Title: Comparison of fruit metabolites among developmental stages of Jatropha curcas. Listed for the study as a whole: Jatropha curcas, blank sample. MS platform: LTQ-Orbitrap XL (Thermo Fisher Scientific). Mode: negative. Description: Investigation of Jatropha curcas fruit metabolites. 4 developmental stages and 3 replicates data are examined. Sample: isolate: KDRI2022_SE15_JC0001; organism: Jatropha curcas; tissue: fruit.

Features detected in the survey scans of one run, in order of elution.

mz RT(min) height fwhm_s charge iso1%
1104.216 24.50 2.0e5 9 1 53
981.119 24.53 8.4e5 14 1 56
595.295 24.53 3.5e5 9 1 22
495.222 24.53 1.6e5 9 - -
815.129 24.53 1.5e5 12 1 53
601.227 24.53 1.4e5 10 1 52
1161.088 24.55 5.9e5 19 1 58
475.217 24.58 4.3e5 9 1 30
677.243 24.58 1.6e5 14 1 29
611.139 24.58 1.5e5 9 - -
399.071 24.61 6.6e5 11 1 20
437.053 24.61 5.0e5 11 1 17
580.040 24.61 3.6e5 18 2 59
661.248 24.61 3.5e5 26 - -
431.133 24.61 2.4e5 9 1 13
385.128 24.61 2.1e5 9 1 17
229.144 24.64 1.6e5 11 - -
279.090 24.67 3.2e5 11 - -
801.113 24.67 2.6e5 12 1 41
699.095 24.67 2.3e5 9 1 33
625.321 24.67 1.5e5 9 - -
319.081 24.70 7.5e5 9 1 13
655.280 24.70 2.4e5 9 - -
507.113 24.70 1.7e5 11 1 35
273.076 24.73 4.5e5 11 1 16
137.024 24.73 2.3e5 9 - -
371.134 24.73 2.3e5 12 - -
622.185 24.73 1.5e5 11 1 41
392.056 24.73 1.4e5 7 - -
433.113 24.76 7.9e5 11 1 21
279.123 24.76 2.7e5 11 - -
479.118 24.76 2.5e5 9 - -
907.118 24.76 2.1e5 9 1 62
325.128 24.76 1.9e5 11 - -
581.186 24.76 1.6e5 7 - -
609.311 24.76 1.5e5 16 - -
781.124 24.76 1.4e5 11 1 39
181.087 24.76 1.4e5 11 - -
453.055 24.79 1.1e6 9 2 49
713.155 24.79 2.6e5 11 1 48
397.077 24.79 1.7e5 9 - -
688.325 24.79 1.4e5 12 1 53
712.160 24.79 1.4e5 9 2 90
493.227 24.82 1.0e6 11 1 18
523.238 24.82 3.4e5 11 1 35
650.273 24.82 2.2e5 11 1 32
337.142 24.82 2.2e5 9 - -
477.233 24.82 1.7e5 9 - -
461.238 24.82 1.4e5 12 - -
431.097 24.85 7.8e5 11 1 22
427.066 24.85 6.5e5 11 1 22
451.040 24.85 6.5e5 11 2 42
460.045 24.85 1.8e5 11 2 42
555.149 24.85 1.8e5 9 1 26
453.009 24.85 1.7e5 14 - -
317.030 24.88 6.1e5 11 1 18
162.953 24.94 1.0e6 167 - -
463.123 24.94 2.0e5 11 - -
393.064 24.94 1.6e5 11 - -
349.186 24.94 1.6e5 7 - -
149.045 24.94 1.4e5 311 - -
614.329 24.97 2.3e5 14 1 35
465.056 24.97 1.6e5 7 - -
167.035 25.00 1.9e5 11 - -
385.128 25.00 1.5e5 12 - -
431.134 25.00 1.4e5 11 - -
244.985 25.03 6.1e5 42 - -
379.196 25.03 5.4e5 14 1 26
649.249 25.03 2.7e5 11 1 36
437.054 25.06 5.2e5 9 1 25
180.989 25.06 3.7e5 44 - -
489.269 25.06 3.4e5 11 1 23
662.252 25.06 1.5e5 16 - -
479.118 25.08 4.5e5 9 1 21
433.113 25.08 3.0e5 11 1 22
539.188 25.08 2.7e5 11 1 25
467.212 25.08 1.7e5 9 - -
415.103 25.08 1.6e5 11 - -
261.134 25.11 1.8e5 9 1 14
515.249 25.14 2.4e5 9 1 38
697.139 25.17 4.5e5 9 1 39
191.035 25.17 2.6e5 12 - -
611.139 25.20 8.3e5 9 1 31
493.228 25.20 3.2e5 11 1 25
511.184 25.20 2.1e5 7 - -
579.207 25.23 2.5e5 19 1 33
533.201 25.23 1.9e5 19 1 37
609.217 25.26 7.6e5 9 1 30
561.139 25.26 3.3e5 9 1 32
705.108 25.26 2.1e5 11 1 28
592.232 25.26 2.1e5 11 1 30
907.119 25.26 1.9e5 16 1 43
859.119 25.26 1.6e5 11 1 47
347.170 25.29 3.0e5 11 - -
671.160 25.29 2.8e5 11 1 31
453.056 25.29 1.7e5 12 1 20
417.248 25.32 2.2e5 11 - -
649.249 25.32 1.5e5 11 1 34
453.225 25.35 5.3e5 9 1 19
766.357 25.35 4.6e5 11 1 42
637.217 25.35 2.4e5 11 1 32
580.095 25.35 2.2e5 32 2 66
643.092 25.35 1.8e5 9 - -
480.244 25.35 1.6e5 11 - -
561.290 25.38 1.2e6 9 1 28
1164.239 25.41 1.5e5 9 1 64
667.280 25.44 4.4e5 9 1 31
569.316 25.44 2.9e5 11 1 30
851.106 25.44 2.6e5 9 1 41
407.061 25.44 1.9e5 11 2 44
563.175 25.44 1.7e5 25 1 31
981.119 25.47 3.2e5 11 1 51
511.194 25.47 3.1e5 9 1 20
481.050 25.47 2.7e5 11 2 37
641.149 25.47 2.7e5 9 1 31
461.108 25.47 2.0e5 11 - -
538.213 25.47 1.4e5 11 1 32
824.326 25.50 3.0e5 11 1 56
397.162 25.50 2.1e5 16 - -
695.186 25.50 2.0e5 7 1 28
551.225 25.53 2.5e5 9 - -
864.358 25.53 2.1e5 11 1 59
491.285 25.53 2.0e5 11 - -
496.230 25.56 5.1e5 9 1 23
309.040 25.56 2.2e5 11 - -
479.248 25.56 1.8e5 11 1 24
1161.197 25.56 1.8e5 42 - -
794.185 25.56 1.4e5 9 1 41
187.097 25.62 5.5e5 11 - -
515.191 25.62 2.5e5 25 1 38
859.118 25.62 1.4e5 9 - -
645.253 25.67 8.0e5 9 1 37
466.063 25.67 3.6e5 9 2 56
933.134 25.67 2.6e5 10 1 46
735.118 25.67 1.6e5 10 1 44
523.238 25.67 1.4e5 9 - -
796.331 25.70 7.5e5 10 1 38
496.174 25.70 4.9e5 9 1 21
667.191 25.70 4.4e5 12 1 36
167.035 25.70 2.4e5 10 - -
510.218 25.70 1.5e5 12 - -
489.233 25.70 1.4e5 9 - -
483.199 25.73 7.4e5 12 1 23
537.269 25.73 3.3e5 10 1 33
463.253 25.73 3.0e5 10 - -
496.074 25.73 2.6e5 9 2 45
447.222 25.73 2.3e5 21 - -
993.155 25.73 2.1e5 9 1 51
764.211 25.73 1.4e5 7 1 42
630.268 25.76 3.5e5 9 1 24
525.253 25.76 1.8e5 21 1 25
419.191 25.76 1.6e5 10 - -
593.279 25.79 3.6e5 9 1 25
921.207 25.79 1.6e5 11 1 50
391.196 25.79 1.5e5 9 - -
491.212 25.82 2.7e5 11 - -
431.097 25.85 5.9e5 14 1 22
601.118 25.85 5.4e5 9 1 33
559.274 25.85 3.4e5 14 1 37
541.074 25.88 8.2e5 12 1 21
725.066 25.88 6.4e5 12 1 35
1047.179 25.88 4.0e5 9 1 43
483.235 25.88 3.2e5 18 - -
807.103 25.88 2.0e5 12 1 38
937.202 25.88 2.0e5 9 1 40
1231.171 25.88 1.9e5 9 1 59
999.332 25.88 1.7e5 9 1 51
854.206 25.91 1.2e6 12 1 40
568.092 25.91 3.3e5 12 1 19
611.139 25.91 2.7e5 11 1 32
913.296 25.91 2.1e5 9 1 51
1360.311 25.91 1.8e5 9 1 89
713.264 25.91 1.6e5 9 - -
443.168 25.91 1.5e5 9 - -
487.051 25.94 1.7e5 18 1 17
466.063 25.97 2.1e5 7 - -
464.048 26.00 2.7e5 9 - -
384.078 26.00 2.4e5 87 - -
469.228 26.00 2.2e5 9 - -
494.058 26.00 1.8e5 11 2 30
786.145 26.00 1.5e5 9 2 79
653.149 26.03 3.1e5 9 1 33
581.316 26.03 2.1e5 9 - -
555.222 26.09 1.9e5 9 1 32
453.225 26.09 1.6e5 9 - -
593.280 26.09 1.5e5 9 - -
523.184 26.09 1.4e5 9 - -
607.295 26.12 3.0e5 9 1 17
455.097 26.12 2.5e5 9 - -
483.199 26.15 9.4e5 12 1 17
796.331 26.15 8.2e5 11 1 41
667.191 26.15 5.3e5 12 1 32
510.218 26.15 2.8e5 12 1 25
479.053 26.17 1.4e5 11 2 70
491.212 26.17 1.4e5 9 - -
565.249 26.20 6.0e5 16 1 29
343.212 26.23 6.7e5 39 1 19
583.165 26.23 4.6e5 9 1 20
567.113 26.26 7.5e5 9 1 29
469.228 26.26 6.4e5 9 1 23
